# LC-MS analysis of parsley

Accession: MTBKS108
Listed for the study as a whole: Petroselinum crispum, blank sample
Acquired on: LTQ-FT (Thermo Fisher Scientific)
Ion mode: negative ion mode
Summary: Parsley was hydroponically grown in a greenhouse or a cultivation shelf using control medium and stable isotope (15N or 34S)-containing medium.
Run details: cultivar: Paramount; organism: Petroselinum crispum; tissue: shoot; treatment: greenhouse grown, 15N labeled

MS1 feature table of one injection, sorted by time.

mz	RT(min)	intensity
431.1562	46.10	4.0e4
995.2668	46.10	3.4e4
1233.3879	46.10	2.6e4
1459.7259	46.10	2.4e4
931.2520	46.10	2.1e4
1343.3707	46.14	5.1e4
526.2280	46.14	4.7e4
650.0437	46.14	4.1e4
1061.2975	46.14	3.4e4
566.1487	46.14	3.3e4
480.4716	46.14	3.1e4
1381.3073	46.14	3.0e4
552.5392	46.14	2.9e4
1315.3394	46.14	2.4e4
1176.3019	46.14	1.8e4
911.2517	46.18	4.5e4
895.3819	46.18	4.2e4
841.4077	46.18	3.6e4
563.1547	46.18	3.4e4
1460.3982	46.18	2.1e4
345.1556	46.18	1.8e4
347.1033	46.18	1.7e4
463.2189	46.23	9.6e4
769.6920	46.23	5.8e4
899.2831	46.23	5.3e4
269.0460	46.23	3.6e4
1027.3666	46.23	3.6e4
897.3611	46.23	2.5e4
875.3194	46.23	2.4e4
631.1516	46.23	1.8e4
1077.3283	46.23	1.7e4
975.4664	46.23	1.7e4
697.1616	46.23	1.7e4
1073.3735	46.27	3.7e4
1217.3567	46.27	2.4e4
511.2401	46.27	2.1e4
877.2989	46.27	2.0e4
567.3383	46.27	1.8e4
465.2340	46.27	1.7e4
653.2089	46.27	1.7e4
859.2306	46.31	3.7e4
609.1324	46.31	3.3e4
1171.3536	46.31	2.2e4
868.2169	46.31	1.6e4
1051.3310	46.34	7.2e4
695.3495	46.34	6.0e4
871.1940	46.34	5.2e4
831.2933	46.34	4.0e4
1059.2816	46.34	3.3e4
526.2135	46.34	3.1e4
891.3505	46.34	2.3e4
679.1525	46.34	2.1e4
713.2610	46.34	1.9e4
723.1407	46.34	1.9e4
827.2038	46.34	1.8e4
983.2839	46.34	1.8e4
487.1826	46.38	9.9e4
981.3261	46.38	6.1e4
1173.3684	46.38	4.5e4
565.2294	46.38	4.3e4
1037.3506	46.38	4.1e4
609.2190	46.38	3.9e4
979.3103	46.38	3.9e4
581.6072	46.38	3.4e4
650.0295	46.38	3.2e4
526.2187	46.38	3.1e4
607.2038	46.38	2.5e4
690.6547	46.38	2.5e4
480.4607	46.38	2.4e4
1341.3549	46.38	2.3e4
552.5278	46.38	2.2e4
801.2837	46.38	1.9e4
893.3300	46.38	1.7e4
677.3423	46.41	4.7e4
769.3866	46.41	4.7e4
801.2253	46.41	4.1e4
839.2256	46.41	4.1e4
769.2563	46.41	4.0e4
341.1247	46.41	3.5e4
847.2326	46.41	2.2e4
1029.4194	46.41	1.7e4
427.1250	46.45	6.8e4
781.1830	46.45	6.1e4
859.2882	46.45	4.5e4
429.1406	46.45	4.3e4
611.1984	46.45	3.4e4
915.3148	46.45	3.3e4
179.0712	46.45	3.1e4
841.2050	46.45	2.0e4
597.1825	46.45	1.9e4
417.1772	46.45	1.8e4
565.1933	46.45	1.8e4
845.3093	46.48	5.5e4
871.3239	46.48	5.2e4
465.2710	46.48	4.7e4
1142.2949	46.48	2.7e4
179.0718	46.48	2.7e4
843.2932	46.48	2.7e4
650.0560	46.48	2.7e4
767.2259	46.48	2.6e4
373.1873	46.48	2.2e4
480.4788	46.48	1.9e4
781.3502	46.48	1.7e4
489.1983	46.52	8.7e4
443.1927	46.52	5.5e4
860.2203	46.52	4.6e4
881.2357	46.52	3.9e4
893.4026	46.52	2.7e4
767.3707	46.55	3.7e4
690.6862	46.55	2.1e4
736.7313	46.55	1.9e4
1203.3049	46.59	9.8e4
1011.3354	46.59	5.0e4
697.2656	46.59	4.2e4
1157.8024	46.59	3.1e4
875.2254	46.59	3.0e4
526.2417	46.59	2.7e4
613.9459	46.59	2.2e4
633.2401	46.59	2.0e4
480.4850	46.59	1.8e4
552.5559	46.59	1.7e4
1025.3142	46.62	2.9e4
1011.2418	46.62	2.4e4
1469.3830	46.62	2.3e4
639.1411	46.62	2.3e4
656.1464	46.62	2.1e4
1454.3776	46.62	2.0e4
727.1724	46.62	1.7e4
1172.3057	46.66	2.8e4
690.6711	46.66	1.8e4
1185.4254	46.66	1.7e4
1137.3315	46.70	6.5e4
591.2661	46.70	5.3e4
1199.3467	46.70	1.9e4
971.3049	46.70	1.9e4
697.3647	46.74	8.6e4
1005.2523	46.74	6.8e4
703.2819	46.74	2.6e4
1187.3676	46.74	2.6e4
1107.3202	46.74	2.6e4
581.6036	46.74	1.8e4
549.2195	46.77	5.1e4
605.1879	46.77	4.8e4
655.2552	46.77	2.7e4
650.0340	46.77	2.1e4
1013.3148	46.77	2.1e4
526.2164	46.77	2.0e4
613.9229	46.77	1.9e4
736.7029	46.77	1.7e4
690.6609	46.77	1.7e4
367.1038	46.80	8.3e4
1033.2830	46.80	7.7e4
325.0933	46.80	6.0e4
939.2779	46.80	5.0e4
897.2672	46.80	4.6e4
901.2050	46.80	2.2e4
931.2155	46.80	2.1e4
911.2180	46.80	1.9e4
1135.2798	46.83	4.3e4
931.4406	46.83	2.6e4
1093.2686	46.83	1.8e4
1229.2841	46.86	6.8e4
1331.2799	46.86	2.7e4
526.2332	46.86	2.6e4
650.0491	46.86	2.4e4
767.2041	46.86	2.0e4
933.2676	46.86	1.7e4
651.1566	46.89	4.6e4
487.1827	46.89	3.9e4
581.6248	46.89	2.7e4
480.4731	46.89	1.9e4
911.7196	46.89	1.7e4
1259.7961	46.93	2.9e4
929.2931	46.93	1.8e4
1289.3039	46.97	6.5e4
721.3682	46.97	3.5e4
1223.3015	46.97	3.3e4
465.2710	46.97	2.7e4
637.2452	46.97	2.3e4
1081.3407	46.97	1.8e4
1083.3572	47.01	6.8e4
526.2489	47.01	2.8e4
1059.4292	47.01	1.8e4
581.6349	47.04	3.2e4
593.1333	47.04	3.0e4
1469.3829	47.04	2.8e4
613.9500	47.04	2.5e4
480.4834	47.04	2.2e4
736.7354	47.04	2.1e4
1187.8123	47.04	1.9e4
552.5564	47.04	1.9e4
1172.3057	47.04	1.8e4
1484.3869	47.08	7.8e4
841.4073	47.08	6.4e4
299.0565	47.08	6.0e4
641.1627	47.08	3.3e4
1262.3101	47.08	3.0e4
519.3180	47.08	2.9e4
650.0621	47.08	2.8e4
526.2414	47.08	2.6e4
613.9436	47.08	2.4e4
629.1278	47.08	2.3e4
1381.3377	47.08	2.1e4
657.1423	47.08	2.1e4
552.5509	47.08	1.8e4
517.1932	47.08	1.8e4
1105.0808	47.08	1.7e4
565.3234	47.11	6.8e4
656.1467	47.11	2.7e4
1188.2623	47.11	2.5e4
690.6861	47.11	2.0e4
617.2449	47.11	1.9e4
507.2817	47.11	1.8e4
415.1613	47.11	1.8e4
1019.3038	47.11	1.7e4
371.1715	47.15	3.4e4
607.3339	47.15	2.3e4
624.1653	47.15	1.9e4
581.6439	47.18	2.1e4
979.3098	47.18	1.8e4
1067.3629	47.18	1.8e4
1073.3727	47.21	8.3e4
623.2557	47.21	3.3e4
621.2401	47.21	3.2e4
575.2352	47.21	1.9e4
1085.3720	47.25	5.7e4
633.1828	47.25	4.3e4
567.3390	47.25	3.3e4
767.3704	47.25	3.1e4
1051.3677	47.25	2.4e4
521.3335	47.25	2.2e4
447.0938	47.25	2.0e4
839.1524	47.25	1.8e4
895.3818	47.25	1.7e4
623.1616	47.28	5.3e4
927.4086	47.28	4.5e4
783.3654	47.28	3.5e4
1043.3607	47.28	2.4e4
791.2768	47.28	2.2e4
575.2717	47.28	2.1e4
697.1619	47.28	1.7e4
899.4131	47.31	9.4e4
417.2135	47.31	5.4e4
855.3875	47.31	4.7e4
547.2799	47.31	4.2e4
971.4347	47.31	2.4e4
1127.2530	47.31	2.3e4
1055.3628	47.31	2.2e4
698.3681	47.31	2.2e4
907.3823	47.31	1.9e4
489.1043	47.34	6.9e4
533.0943	47.34	5.6e4
835.3608	47.34	4.9e4
801.4129	47.34	4.1e4
837.3771	47.34	3.5e4
811.1938	47.34	2.3e4
641.2090	47.34	2.2e4
893.4020	47.34	1.9e4
627.2297	47.34	1.7e4
877.4078	47.37	3.2e4
781.1830	47.37	2.5e4
1129.3623	47.37	2.3e4
885.3965	47.37	2.2e4
1049.2428	47.41	5.2e4
581.6433	47.41	2.5e4
526.2484	47.41	2.4e4
650.0676	47.41	2.3e4
613.9595	47.41	2.1e4
1141.3631	47.44	7.3e4
519.2090	47.44	3.9e4
1183.2431	47.44	2.1e4
765.3945	47.44	1.7e4
699.3442	47.48	4.1e4
605.1363	47.48	3.4e4
581.6531	47.48	2.8e4
413.2185	47.48	2.8e4
1123.3520	47.48	2.7e4
650.0772	47.48	2.4e4
1125.2735	47.48	2.3e4
526.2567	47.48	2.2e4
593.2818	47.48	2.1e4
736.7515	47.48	1.9e4
650.0892	47.48	1.9e4
1067.3264	47.52	9.7e4
1213.2899	47.52	9.1e4
1107.3566	47.52	7.3e4
1299.7918	47.52	6.8e4
974.2162	47.52	5.8e4
1256.2911	47.52	1.9e4
665.2394	47.55	4.2e4
373.1872	47.55	3.6e4
1001.4456	47.55	3.4e4
650.0552	47.55	1.9e4
526.2348	47.55	1.9e4
823.2300	47.55	1.7e4
599.2563	47.59	3.9e4
781.3501	47.59	2.8e4
581.6352	47.59	2.6e4
975.1879	47.59	2.5e4
679.3550	47.59	2.2e4
613.9482	47.59	2.1e4
459.2239	47.59	1.7e4
1099.2212	47.63	2.7e4
791.2407	47.63	2.4e4
1004.4645	47.63	2.3e4
677.2664	47.63	1.6e4
591.2661	47.66	6.3e4
477.1042	47.66	5.6e4
487.1461	47.66	4.8e4
325.0391	47.66	4.2e4
623.2559	47.66	3.5e4
650.0436	47.66	2.0e4
613.9275	47.66	1.7e4
523.3493	47.66	1.7e4
487.1827	47.66	1.6e4
695.1463	47.70	8.2e4
569.3546	47.70	3.7e4
1041.3088	47.70	2.7e4
245.0823	47.70	2.4e4
581.6166	47.70	2.3e4
441.1770	47.70	2.0e4
531.2816	47.74	4.0e4
821.2507	47.74	3.7e4
531.1723	47.74	2.6e4
575.2715	47.74	2.2e4
995.3041	47.74	2.2e4
526.2266	47.74	2.2e4
603.1361	47.74	1.8e4
905.3421	47.77	7.3e4
1003.4612	47.77	4.2e4
375.1349	47.80	2.1e4
650.0261	47.80	1.9e4
613.9155	47.80	1.6e4
529.1391	47.84	3.3e4
1019.3408	47.84	2.0e4
995.2462	47.88	2.6e4
661.2710	47.88	2.6e4
551.2715	47.88	2.4e4
853.3718	47.91	4.3e4
979.3095	47.91	3.8e4
549.1832	47.91	3.4e4
903.2566	47.91	2.6e4
417.1771	47.94	6.6e4
479.2139	47.94	2.9e4
671.2559	47.94	2.6e4
845.2517	47.94	2.2e4
961.4674	47.94	1.9e4
505.1933	47.94	1.7e4
591.3056	47.98	8.8e4
669.2402	47.98	4.5e4
861.3769	47.98	3.4e4
899.3192	47.98	3.4e4
829.3139	47.98	2.9e4
887.3185	47.98	2.8e4
369.1560	47.98	2.7e4
849.2864	47.98	1.9e4
427.1613	47.98	1.8e4
523.1828	48.01	8.9e4
883.3817	48.01	6.4e4
679.1519	48.01	6.4e4
445.2084	48.01	5.5e4
927.4086	48.01	4.6e4
635.1623	48.01	4.4e4
373.1872	48.01	3.5e4
833.3466	48.01	3.5e4
681.3704	48.04	6.9e4
559.1675	48.04	5.4e4
1095.3578	48.04	4.5e4
1190.2687	48.04	3.2e4
865.6959	48.04	2.2e4
1243.3005	48.04	1.9e4
935.4351	48.04	1.9e4
881.3668	48.04	1.8e4
526.2697	48.04	1.7e4
721.1263	48.08	6.2e4
519.2090	48.08	5.6e4
1063.2957	48.08	4.5e4
1329.2983	48.08	4.0e4
1123.3507	48.08	3.6e4
526.2619	48.08	3.4e4
1381.3794	48.08	2.7e4
269.0459	48.08	2.6e4
480.5024	48.08	2.4e4
1173.3324	48.08	2.2e4
1331.4186	48.08	2.1e4
687.2507	48.08	1.8e4
669.3347	48.08	1.7e4
581.6618	48.08	1.7e4
545.1310	48.12	4.1e4
606.1408	48.12	2.9e4
1182.8012	48.12	2.3e4
608.1596	48.17	4.4e4
526.2443	48.17	4.2e4
605.1344	48.17	3.9e4
480.4940	48.17	3.9e4
581.6371	48.17	3.9e4
1093.3423	48.17	3.6e4
613.9497	48.17	3.3e4
736.7360	48.17	2.9e4
552.5567	48.17	2.2e4
